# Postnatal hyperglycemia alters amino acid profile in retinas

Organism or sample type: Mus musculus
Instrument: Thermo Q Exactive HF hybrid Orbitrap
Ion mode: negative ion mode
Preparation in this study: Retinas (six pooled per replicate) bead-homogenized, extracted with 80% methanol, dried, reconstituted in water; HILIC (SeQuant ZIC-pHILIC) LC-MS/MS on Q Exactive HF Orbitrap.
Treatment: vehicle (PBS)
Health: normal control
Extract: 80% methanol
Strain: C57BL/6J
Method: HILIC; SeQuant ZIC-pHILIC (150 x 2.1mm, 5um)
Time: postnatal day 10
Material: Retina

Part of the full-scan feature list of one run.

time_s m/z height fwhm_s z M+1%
252 188.0916 3.1e4 43 - -
253 191.0566 4.3e4 41 - -
256 162.9017 9.7e4 12 - -
256 133.9905 7.6e4 15 - -
256 178.0499 4.0e4 35 - -
256 107.0149 2.1e4 26 - -
256 94.9624 1.7e4 48 - -
257 164.8988 5.4e4 13 - -
260 149.0266 3.0e4 30 - -
260 164.0375 2.0e4 34 - -
260 201.1122 1.9e4 49 - -
261 111.0551 1.4e5 87 - -
261 68.0129 8.8e4 39 - -
261 134.0711 8.7e4 103 - -
261 82.0286 8.7e4 143 - -
261 107.0239 7.5e4 130 - -
261 204.0881 7.1e4 49 - -
261 160.0617 6.9e4 45 - -
261 174.0774 6.3e4 44 - -
261 187.0616 5.7e4 44 - -
261 108.0554 5.3e4 125 1 12
261 86.0235 5.1e4 130 - -
261 212.0933 4.7e4 115 - -
261 185.0823 4.1e4 15 - -
261 230.1040 4.0e4 79 - -
261 151.0613 3.7e4 126 - -
261 252.0997 3.4e4 72 - -
261 158.0711 3.3e4 64 - -
261 196.0619 3.3e4 49 - -
261 255.0994 3.0e4 64 - -
261 108.0320 2.9e4 72 - -
261 147.0300 2.6e4 24 - -
261 143.0351 2.6e4 5 - -
261 187.0808 2.5e4 79 - -
261 188.0931 2.2e4 23 - -
261 169.0509 2.2e4 44 - -
261 146.0460 2.1e4 16 - -
261 266.1155 2.1e4 55 - -
261 197.0571 1.9e4 9 - -
261 275.1034 1.8e4 47 - -
261 67.0289 1.8e4 13 - -
261 137.0708 1.7e4 97 - -
264 263.0644 3.5e4 26 - -
265 135.0300 4.1e4 70 - -
266 325.0647 2.7e4 17 - -
266 416.1129 2.4e4 25 - -
266 285.0723 1.8e4 22 - -
267 277.0592 2.6e4 26 - -
267 122.0364 1.9e4 18 - -
269 304.0781 9.9e4 27 1 12
270 121.0156 3.2e4 14 - -
270 112.9626 2.1e4 27 - -
271 225.0886 7.5e4 128 - -
271 106.0201 6.9e4 19 - -
271 200.0932 6.1e4 128 - -
271 210.0776 6.0e4 17 - -
271 191.0928 5.3e4 128 - -
271 185.0823 4.0e4 17 - -
271 201.0773 3.6e4 49 - -
271 183.0666 3.4e4 49 - -
271 156.0555 3.0e4 44 - -
271 133.0395 2.8e4 100 - -
271 227.1039 2.6e4 41 - -
271 107.0150 2.5e4 19 - -
271 119.0350 2.1e4 26 - -
271 143.0351 2.0e4 15 - -
271 251.1044 1.9e4 17 - -
274 121.0631 2.0e4 15 - -
275 106.0590 4.5e4 8 - -
275 388.1182 2.1e4 18 - -
277 119.0350 1.8e4 9 - -
278 126.0548 4.8e4 34 - -
278 147.0301 3.1e4 14 - -
279 113.0060 2.3e4 47 - -
282 118.0578 2.2e4 34 - -
283 203.0486 7.0e4 35 - -
283 148.0616 4.4e4 69 - -
283 150.0340 3.0e4 28 - -
286 174.0219 1.1e5 30 - -
286 124.9901 5.9e4 16 - -
286 248.0782 5.9e4 24 - -
286 148.0227 1.8e4 29 - -
288 168.0089 2.0e4 30 - -
290 113.0344 6.3e4 21 - -
290 107.0154 1.8e4 24 - -
291 106.0593 7.4e4 9 - -
291 96.0555 6.5e4 128 - -
291 161.0821 6.3e4 101 - -
291 176.0375 6.2e4 30 - -
291 210.0069 4.6e4 22 - -
291 119.0602 3.8e4 115 - -
291 147.0301 3.4e4 13 - -
291 203.0929 3.4e4 52 - -
291 135.0300 3.3e4 11 - -
291 201.0884 3.2e4 23 - -
291 107.0549 2.8e4 13 - -
291 143.0351 2.1e4 15 - -
291 150.0297 2.1e4 98 - -
291 119.0350 1.9e4 13 - -
291 207.0878 1.8e4 96 - -
292 196.0039 1.8e4 33 - -
292 172.0698 1.7e4 23 - -
294 106.0204 5.1e4 16 - -
294 94.9629 1.7e4 24 - -
295 237.0908 2.9e4 26 - -
296 144.0653 3.0e4 32 - -
296 147.0300 2.3e4 5 - -
296 306.1552 2.0e4 29 - -
298 106.0198 5.4e4 23 - -
298 185.0822 3.1e4 5 - -
298 194.0482 1.7e4 24 - -
299 143.0351 2.0e4 20 - -
299 119.0350 1.7e4 12 - -
303 168.9983 1.8e4 22 - -
304 146.0599 9.4e4 25 - -
309 162.0041 9.2e4 37 - -
309 151.0058 8.3e4 21 - -
309 232.1182 6.2e4 35 - -
309 93.0446 5.5e4 23 - -
309 121.0282 3.4e4 40 - -
309 224.0379 2.9e4 25 - -
309 119.9748 2.1e4 12 - -
309 277.1189 1.9e4 35 - -
309 94.9624 1.8e4 39 - -
310 80.9640 1.5e5 43 - -
310 362.0660 1.0e5 14 - -
310 204.0326 3.1e4 32 - -
314 177.0216 1.3e5 21 - -
314 184.0618 3.7e4 11 - -
314 249.0487 3.4e4 20 - -
314 138.0548 2.7e4 28 - -
314 289.0414 2.2e4 18 - -
315 290.0626 7.1e4 20 1 12
315 311.0492 2.6e4 18 - -
315 217.1071 1.7e4 29 - -
317 106.0204 4.7e4 6 - -
317 263.0435 2.4e4 20 - -
318 106.0599 5.3e4 13 - -
318 152.0453 4.2e4 39 - -
321 158.0269 6.9e4 25 - -
321 122.0235 6.8e4 25 - -
321 202.1074 3.0e4 29 - -
321 128.0163 2.9e4 24 - -
323 212.0014 1.1e5 16 1 9
323 106.0198 6.8e4 7 - -
323 205.0689 2.5e4 18 - -
323 142.0398 2.2e4 104 - -
323 261.0433 1.9e4 20 - -
324 147.0664 1.3e5 24 1 8
324 185.0823 3.8e4 32 - -
324 188.0932 2.7e4 64 - -
324 119.0350 2.3e4 21 - -
324 94.0286 1.9e4 41 - -
325 106.0593 5.5e4 10 - -
325 255.0881 1.8e4 28 - -
327 229.1437 3.9e4 35 - -
328 206.0095 9.8e4 21 - -
328 355.0247 6.2e4 16 - -
328 271.9818 3.7e4 19 - -
328 114.0673 2.8e4 28 - -
330 110.9970 8.5e4 9 - -
330 249.9996 5.9e4 21 - -
330 167.0161 5.1e4 18 - -
330 106.0203 4.8e4 18 - -
330 170.0461 1.9e4 17 - -
331 147.0664 1.1e5 15 - -
331 216.0882 7.7e4 130 - -
331 184.0619 5.1e4 18 - -
331 160.0504 5.0e4 24 - -
331 135.0300 4.4e4 28 - -
331 117.0194 4.3e4 28 - -
331 243.1344 2.5e4 50 - -
331 143.0351 2.5e4 15 - -
331 167.0138 2.3e4 18 - -
331 119.0350 2.1e4 8 - -
331 205.0719 1.8e4 8 - -
332 136.9901 6.8e4 15 - -
332 106.0596 6.0e4 8 - -
332 252.0871 4.0e4 23 - -
334 339.9826 1.1e5 21 - -
334 166.0556 6.8e4 15 - -
334 300.0267 6.1e4 12 - -
334 311.9743 5.0e4 21 - -
334 278.0448 4.0e4 9 - -
334 322.0086 3.0e4 14 - -
334 424.1027 2.4e4 15 - -
334 133.0007 2.3e4 18 - -
334 250.9949 2.1e4 23 - -
334 94.9960 1.8e4 26 - -
335 112.0158 6.4e4 16 - -
336 245.0285 2.2e4 14 - -
338 172.9933 1.3e5 18 - -
338 110.9978 1.1e5 15 - -
338 195.0013 4.9e4 16 - -
338 238.9654 2.7e4 18 - -
338 128.9406 2.5e4 15 - -
338 433.1141 2.4e4 11 - -
338 292.1397 2.1e4 21 - -
338 186.0396 1.8e4 14 - -
340 115.0388 1.5e5 28 1 4
340 162.0219 5.5e4 21 - -
340 222.0763 4.2e4 22 - -
340 187.1077 2.1e4 29 - -
342 105.0446 9.0e4 18 - -
342 192.0326 6.0e4 35 - -
342 106.0597 4.2e4 10 - -
342 158.0462 2.9e4 18 - -
342 185.0821 2.0e4 10 - -
342 94.9963 1.9e4 10 - -
343 217.1185 2.1e4 27 - -
344 220.0389 4.3e4 17 - -
344 110.9971 3.7e4 7 - -
346 176.0376 2.6e4 22 - -
346 111.0076 2.4e4 100 - -
346 200.0013 1.9e4 17 - -
347 266.0890 6.4e4 20 1 10
347 187.0615 2.8e4 10 - -
349 106.0593 3.8e4 16 - -
350 75.0075 5.2e4 29 - -
350 232.9239 3.1e4 18 - -
350 134.8635 2.2e4 39 - -
350 94.9959 2.0e4 21 - -
350 220.0277 2.0e4 22 - -
351 399.1087 4.9e4 14 - -
351 325.1070 2.7e4 21 - -
351 329.0846 2.4e4 20 - -
353 305.9772 7.1e4 19 - -
353 259.9582 3.6e4 18 - -
353 151.0059 2.7e4 21 - -
355 287.0137 4.5e4 15 - -
355 131.0701 3.9e4 33 - -
356 153.9932 5.9e4 18 - -
356 160.0601 2.6e4 15 - -
357 136.0183 9.6e4 16 - -
357 193.9859 5.2e4 18 - -
357 215.9940 3.3e4 18 - -
357 155.0450 2.8e4 21 - -
357 373.1046 2.8e4 13 - -
357 351.1227 2.7e4 13 - -
357 485.1998 2.2e4 12 - -
360 159.0665 6.2e4 9 - -
360 157.0508 6.1e4 27 - -
361 160.0062 4.9e4 18 - -
362 94.9624 2.2e4 22 - -
364 218.0443 4.8e4 12 - -
364 155.0007 3.8e4 17 - -
364 195.0323 2.7e4 18 - -
364 210.9852 1.8e4 26 - -
365 189.0030 7.0e4 22 - -
365 220.1066 5.5e4 22 1 12
365 117.0181 5.2e4 26 - -
365 322.0766 4.1e4 21 - -
365 459.1957 3.8e4 17 - -
365 330.0859 3.1e4 14 - -
365 161.0079 2.1e4 22 - -
366 218.1616 4.8e4 9 - -
366 218.0458 4.4e4 9 - -
369 309.1121 1.5e5 21 1 10
369 262.0667 1.4e5 20 1 7
369 281.0985 1.2e5 21 - -
369 103.9977 1.1e5 239 - -
369 343.1175 1.1e5 11 1 9
369 137.0344 1.1e5 17 - -
369 392.0683 9.8e4 21 - -
369 146.0810 9.0e4 20 1 6
369 438.2169 6.6e4 16 1 17
369 274.1114 6.5e4 28 1 15
369 188.0552 6.4e4 16 - -
369 71.0126 5.1e4 22 - -
369 346.0491 3.3e4 25 - -
369 194.9388 2.9e4 26 - -
369 269.0774 2.7e4 16 - -
369 219.0997 2.7e4 24 - -
369 488.1883 2.3e4 13 - -
369 144.0290 2.3e4 21 - -
369 196.1333 2.2e4 27 - -
369 254.0794 2.1e4 20 - -
369 365.0993 1.8e4 11 - -
369 174.9536 1.8e4 46 - -
370 117.0544 6.3e4 26 - -
370 110.9567 4.6e4 15 - -
370 297.9720 2.1e4 15 - -
373 145.0508 1.6e5 28 - -
373 133.0507 1.0e5 25 - -
373 159.0664 7.0e4 17 - -
373 215.1281 3.1e4 27 - -
373 106.0595 2.7e4 19 - -
373 174.0775 2.0e4 21 - -
374 161.9676 2.6e4 15 - -
376 134.9719 2.2e4 49 - -
377 302.0642 1.4e5 9 1 9
377 353.0389 3.7e4 11 - -
377 121.9892 2.5e4 17 - -
377 324.0462 2.0e4 11 - -
377 218.0077 1.9e4 11 - -
378 251.0779 3.8e4 20 - -
378 334.8960 2.9e4 12 - -
380 256.9187 1.2e5 12 - -
380 258.9157 4.5e4 12 - -
380 192.8905 2.5e4 12 - -
380 227.9916 2.4e4 14 - -
380 167.9306 2.1e4 14 - -
383 190.8935 1.6e5 10 - -
384 164.0566 1.1e5 12 1 7
384 187.9988 5.6e4 15 - -
384 271.9609 3.7e4 12 1 19
384 256.9700 2.5e4 15 - -
384 122.9454 2.5e4 11 - -
385 112.0391 3.7e4 26 - -
385 135.0439 2.8e4 20 - -
385 203.0316 2.0e4 16 - -
387 88.0391 1.1e5 31 - -
387 144.0653 4.2e4 21 - -
387 349.0052 3.2e4 10 - -
387 328.0206 2.0e4 12 - -
387 370.9870 1.8e4 8 - -
388 82.9664 4.0e4 16 - -
388 231.0437 3.6e4 19 - -
389 145.0507 1.4e5 12 - -
389 216.0868 6.4e4 24 1 10
389 371.0079 3.7e4 14 - -
389 432.0688 2.1e4 14 - -
391 305.0362 1.4e5 16 1 9
391 157.0508 5.3e4 13 - -
391 187.1077 2.4e4 30 - -
391 127.8960 1.9e4 73 - -
392 434.0868 7.7e4 12 - -
392 204.0326 6.2e4 19 1 9
392 392.0766 3.5e4 13 - -
392 349.0261 2.0e4 15 - -
393 531.0953 7.1e4 15 1 20
393 381.0058 2.8e4 19 - -
393 553.0773 2.1e4 12 - -
395 110.9973 1.5e5 12 - -
395 111.0394 1.2e5 8 - -
395 448.1026 8.3e4 12 1 16
395 242.9923 6.2e4 12 1 11
395 309.0335 2.8e4 18 - -
395 434.1407 2.3e4 11 - -
395 194.8676 2.2e4 61 - -
395 222.8548 1.8e4 15 - -
397 515.1083 5.0e4 15 1 24
397 454.1497 4.1e4 20 1 24
397 435.0889 4.1e4 22 - -
397 460.1569 4.1e4 19 - -
397 152.0341 4.0e4 17 - -
397 304.0781 3.2e4 21 - -
397 475.1134 2.9e4 13 - -
399 131.0351 1.0e5 9 - -
399 112.0157 8.6e4 19 - -
399 157.0509 5.6e4 5 - -
399 140.0341 2.4e4 18 - -
399 142.0497 2.3e4 46 - -
399 161.0459 2.3e4 9 - -
400 123.9008 1.4e5 87 - -
400 110.0235 8.5e4 21 - -
400 200.0553 6.8e4 18 - -
400 298.1055 6.7e4 16 1 12
400 189.0030 6.3e4 27 - -
400 244.0587 5.7e4 19 - -
400 170.9957 4.2e4 39 - -
400 118.9169 4.2e4 11 - -
400 348.0680 4.1e4 23 - -
400 116.9272 3.7e4 27 - -
401 394.0921 7.1e4 18 1 19
401 125.8990 5.2e4 76 - -
401 542.1754 4.3e4 14 1 29
401 125.8978 3.2e4 63 - -
401 413.1674 2.7e4 19 - -
401 430.1224 2.6e4 12 - -
401 301.1399 2.6e4 23 - -
401 434.1232 2.4e4 11 - -
401 431.1777 2.4e4 15 - -
401 591.1050 2.3e4 13 - -
401 122.0234 2.2e4 17 - -
403 96.9762 7.1e4 76 - -
403 433.0729 5.5e4 21 1 20
403 180.0325 5.2e4 26 - -
403 289.1400 3.2e4 22 - -
403 322.9879 3.0e4 24 - -
403 296.0994 2.5e4 23 - -
404 110.9976 1.5e5 13 - -
404 495.1171 1.4e5 17 1 20
404 242.9934 6.6e4 11 - -
404 103.0197 6.3e4 10 - -
404 423.0642 6.2e4 10 - -
404 424.1027 4.4e4 19 - -
404 481.1936 3.8e4 21 1 17
404 494.1208 3.3e4 17 - -
404 341.0386 2.8e4 22 - -
404 360.9977 2.1e4 22 - -
406 667.1341 2.6e4 10 - -
407 91.0288 1.3e5 11 - -
407 186.0774 9.5e4 7 - -
407 171.0665 7.6e4 8 - -
407 157.0509 7.0e4 7 - -
407 89.0387 6.7e4 6 - -
407 177.0771 6.1e4 10 - -
407 175.0614 4.7e4 7 - -
407 190.0723 3.7e4 10 - -
